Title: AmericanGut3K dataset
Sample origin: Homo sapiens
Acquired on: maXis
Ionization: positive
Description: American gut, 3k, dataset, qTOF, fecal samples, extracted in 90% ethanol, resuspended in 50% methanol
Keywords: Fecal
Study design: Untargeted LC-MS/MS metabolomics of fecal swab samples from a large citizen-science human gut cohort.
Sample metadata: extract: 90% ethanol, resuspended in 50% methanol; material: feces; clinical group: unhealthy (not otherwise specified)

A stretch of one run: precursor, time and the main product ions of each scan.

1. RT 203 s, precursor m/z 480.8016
over 50%: 89.060; 133.085; 177.113; 479.246. 15 to 50%: 144.078; 166.090; 188.103; 210.117; 221.137; 232.129; 472.289. up to 15%: 86.095; 87.045; 124.079; 131.070; 134.091; 155.070; 155.098; 175.098; 179.124; 199.123; 239.148; 243.154; 254.149; 265.163; 309.191; 441.281.

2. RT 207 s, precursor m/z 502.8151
over 50%: 89.059; 133.086; 177.112. 15 to 50%: 144.078; 166.089; 188.103; 199.124; 210.116; 221.138; 232.130. up to 15%: 80.054; 87.043; 102.068; 124.080; 131.070; 134.090; 155.099; 178.117; 219.122; 243.152; 254.143; 265.162; 309.192; 353.218; 397.244; 494.302; 501.260; 502.816.

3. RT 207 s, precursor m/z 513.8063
over 50%: 89.060; 133.085; 505.297. 15 to 50%: 144.079; 166.088; 177.112; 188.106; 210.116; 221.138; 232.130; 254.142; 505.796; 513.801. up to 15%: 80.055; 107.070; 117.088; 155.102; 199.125; 243.152; 265.165; 276.158; 298.173; 494.295; 502.808; 503.315; 506.290; 511.297; 511.829.

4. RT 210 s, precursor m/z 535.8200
over 50%: 89.060; 133.086; 527.305. 15 to 50%: 144.076; 149.024; 166.090; 177.111; 193.045; 210.114; 232.127; 243.153; 254.141; 276.152; 516.817; 524.825; 527.811; 528.320; 533.346; 535.817. up to 15%: 124.085; 175.094; 178.115; 188.103; 237.078; 516.326; 519.254; 525.324; 533.840.

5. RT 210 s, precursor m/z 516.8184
over 50%: 89.059; 133.085; 177.112. 15 to 50%: 102.068; 124.081; 155.100; 199.126; 221.138. up to 15%: 80.054; 87.046; 90.064; 113.059; 115.076; 134.090; 146.094; 147.095; 164.108; 168.108; 176.098; 178.116; 190.122; 193.050; 199.103; 243.152; 265.164; 309.189; 327.202; 459.284.

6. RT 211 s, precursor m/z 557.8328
over 50%: 89.059; 133.085; 549.320; 557.828. 15 to 50%: 144.076; 166.089; 177.111; 188.103; 210.117; 221.136; 232.130; 320.186; 549.818. up to 15%: 117.089; 134.089; 142.093; 178.118; 239.155; 243.149; 254.141; 276.155; 327.209; 538.333; 546.847; 547.846; 550.320; 555.357; 555.867.

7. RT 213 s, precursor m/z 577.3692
over 50%: 89.060; 133.086; 571.333. 15 to 50%: 124.079; 144.078; 166.092; 177.113; 188.103; 193.050; 210.118; 276.157; 568.857; 569.360; 571.840; 575.315; 577.363. up to 15%: 87.043; 175.097; 221.137; 232.130; 243.151; 254.147; 295.689; 507.273; 560.338; 560.857; 563.274; 575.823.

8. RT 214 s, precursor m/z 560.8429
over 50%: 89.059; 133.085; 177.112; 221.140. 15 to 50%: 87.042; 124.080; 131.068; 146.093; 155.100; 199.125; 243.152. up to 15%: 80.054; 102.069; 117.092; 156.102; 164.110; 175.099; 178.113; 190.123; 193.053; 198.131; 239.150; 265.168; 309.195; 327.165; 483.297; 549.311; 559.307.

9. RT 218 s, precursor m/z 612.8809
over 50%: 89.059; 133.086. 15 to 50%: 177.111; 180.103; 221.138; 344.174; 468.249; 611.347; 612.884. up to 15%: 102.068; 107.069; 117.094; 124.079; 131.069; 166.091; 175.094; 181.106; 188.104; 199.127; 210.119; 232.124; 243.154; 254.141; 298.167; 303.170; 593.331; 609.336; 610.356.

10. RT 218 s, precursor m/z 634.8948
over 50%: 89.059; 133.085; 177.113. 15 to 50%: 134.090; 166.090; 188.104; 199.126; 221.138; 254.144; 633.340; 634.890. up to 15%: 80.054; 87.044; 102.069; 113.061; 117.090; 124.080; 144.078; 155.101; 210.116; 230.150; 232.128; 243.152; 265.168; 276.154; 327.199; 626.390; 626.881.

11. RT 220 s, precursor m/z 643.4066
over 50%: 89.059; 133.086; 643.405. 15 to 50%: 81.036; 87.043; 111.072; 124.073; 131.069; 144.077; 171.104; 177.112; 180.103; 221.135; 276.150; 343.252; 392.746; 634.898; 635.384; 637.371; 637.870; 641.335. up to 15%: 230.152; 265.162; 416.252; 445.266; 463.271; 615.363; 641.854.

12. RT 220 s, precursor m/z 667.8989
over 50%: 89.058; 133.085; 665.423; 667.898. 15 to 50%: 177.111; 656.908; 657.405; 659.389; 659.884; 665.926. up to 15%: 80.054; 117.090; 124.081; 144.078; 166.092; 175.098; 193.049; 221.140; 243.126; 265.162; 276.154; 283.172; 371.241; 385.221; 479.253; 651.327; 657.905; 660.393.

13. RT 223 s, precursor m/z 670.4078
over 50%: 89.060; 133.087; 177.112; 199.125; 221.136. 15 to 50%: 103.038; 131.070; 155.096; 243.151; 265.165; 287.171; 668.406. up to 15%: 87.042; 90.063; 133.063; 217.110; 219.120; 265.132; 283.153; 341.194; 375.216; 397.245; 457.364; 514.076; 549.218; 591.368; 663.913; 668.323.

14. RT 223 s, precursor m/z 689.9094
over 50%: 89.059; 133.088; 687.437; 689.919. 15 to 50%: 87.043; 124.082; 177.111; 221.140; 243.152; 265.166; 463.169; 678.908; 679.426; 679.921; 681.904; 687.929. up to 15%: 88.046; 144.076; 155.097; 190.118; 232.134; 254.138; 288.833; 327.198; 397.238; 582.364; 630.290; 681.400.

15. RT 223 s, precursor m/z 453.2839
over 50%: 89.059; 133.086; 177.113. 15 to 50%: 102.067; 124.080; 144.072; 146.093; 155.098; 164.105; 168.112; 199.124; 221.137. up to 15%: 87.046; 90.063; 91.074; 107.072; 120.078; 132.094; 147.080; 213.140; 217.104; 265.165; 283.179; 324.140; 405.222; 429.112; 435.193; 451.208.

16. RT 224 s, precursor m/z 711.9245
over 50%: 89.060; 709.449; 711.924. 15 to 50%: 133.085; 177.113; 700.931; 709.946. up to 15%: 81.093; 83.050; 131.069; 131.084; 144.077; 147.083; 187.110; 221.138; 243.156; 249.150; 295.688; 348.728; 473.294; 536.664; 661.606; 692.417; 701.427; 703.415; 703.922; 709.311; 709.380.

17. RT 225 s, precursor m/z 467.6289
over 50%: 89.059; 133.085. 15 to 50%: 124.078; 166.092; 177.112; 188.101; 199.126; 215.131; 221.140; 345.138. up to 15%: 87.044; 90.062; 131.073; 144.073; 146.094; 155.098; 156.078; 173.115; 178.115; 208.126; 210.120; 222.140; 229.196; 230.179; 281.150; 346.146; 423.333; 450.195.

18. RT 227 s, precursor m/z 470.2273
over 50%: 345.143. 15 to 50%: 470.229. up to 15%: 85.062; 89.060; 110.070; 124.048; 124.081; 133.085; 136.055; 161.098; 162.092; 177.113; 180.107; 181.051; 199.121; 221.143; 249.120; 281.133; 284.139; 287.124; 305.160; 346.150; 371.720; 433.259; 437.132; 462.787; 467.290; 467.343.

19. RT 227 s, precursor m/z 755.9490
over 50%: 133.086; 753.976; 755.946. 15 to 50%: 81.032; 144.077; 290.071; 291.164; 744.955; 753.478. up to 15%: 102.068; 143.068; 151.074; 159.082; 177.112; 178.117; 188.105; 219.133; 259.168; 399.263; 408.249; 592.215; 625.900; 644.748; 669.243; 714.678; 718.027; 745.456; 747.457.

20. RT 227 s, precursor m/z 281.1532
over 50%: 133.064; 281.155. 15 to 50%: 147.082; 148.085; 161.097. up to 15%: 87.041; 87.082; 91.052; 97.064; 107.047; 119.085; 132.056; 134.067; 135.073; 136.060; 145.067; 173.096; 178.939; 188.125; 191.146; 203.934; 216.133; 237.155; 247.092; 250.909; 261.203; 274.902; 279.202.

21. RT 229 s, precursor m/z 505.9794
over 50%: 89.060; 102.069; 124.081; 133.087; 155.101; 177.113. 15 to 50%: 80.055; 87.043; 145.100; 146.088; 178.115; 199.126; 221.142; 239.153; 397.246; 424.219. up to 15%: 115.074; 135.114; 147.047; 147.122; 175.104; 189.161; 194.128; 201.173; 212.158; 437.241; 445.864; 504.266.

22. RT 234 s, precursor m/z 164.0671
over 50%: 164.067. up to 15%: 112.008; 117.072; 123.027; 124.053; 130.051; 138.067; 160.078.

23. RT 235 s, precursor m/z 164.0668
over 50%: 164.067. up to 15%: 95.940; 121.091; 123.045; 124.054; 124.090; 130.051; 131.059; 135.063; 136.093; 140.036; 160.073.

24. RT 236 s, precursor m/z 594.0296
over 50%: 89.060; 133.085; 177.111. 15 to 50%: 87.042; 102.069; 124.080; 155.099; 199.127; 221.139; 243.154. up to 15%: 80.057; 146.093; 152.070; 168.108; 210.114; 232.133; 234.147; 254.148; 291.185; 298.172; 309.184; 325.177; 343.155; 344.175; 457.248; 466.213; 467.241; 591.314.

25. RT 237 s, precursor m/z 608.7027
over 50%: 133.085; 180.103. 15 to 50%: 87.045; 89.059; 124.080; 155.097; 166.090; 168.106; 177.111; 181.104; 199.127; 221.139; 301.156; 302.155; 303.169; 308.198. up to 15%: 116.068; 129.072; 131.071; 164.070; 182.108; 243.155; 257.133; 287.141; 304.178; 359.186; 459.280; 606.323.

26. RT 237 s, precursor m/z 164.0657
over 50%: 164.066. up to 15%: 105.036; 124.053; 130.064; 137.062; 140.069; 148.042.

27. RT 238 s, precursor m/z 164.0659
over 50%: 164.066. up to 15%: 117.045.

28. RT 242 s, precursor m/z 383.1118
over 50%: 250.112; 383.117. 15 to 50%: 166.029; 182.053; 184.047; 194.049; 267.277; 289.151; 294.090; 381.263. up to 15%: 88.071; 124.116; 153.124; 163.039; 181.109; 191.063; 203.155; 204.171; 251.112; 293.083; 335.864; 341.017; 345.227; 351.091; 352.130; 355.237; 381.132; 381.195.

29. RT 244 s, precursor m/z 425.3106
over 50%: 117.093. 15 to 50%: 118.096; 121.100; 129.078; 150.100; 161.137; 175.135; 271.207; 355.255; 385.179; 407.718. up to 15%: 93.066; 135.018; 135.118; 149.093; 173.111; 185.087; 185.142; 226.152; 247.243; 253.132; 263.068; 277.222; 297.158; 297.232; 358.196; 409.401; 418.109.

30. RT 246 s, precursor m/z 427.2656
over 50%: 427.264. up to 15%: 116.072; 117.093; 125.093; 128.074; 135.120; 140.106; 143.079; 162.134; 177.165; 181.090; 188.097; 208.018; 215.130; 226.162; 227.184; 229.064; 240.137; 282.236; 293.187; 309.253; 337.255; 355.269; 384.132; 390.308; 416.001; 422.155; 425.230.
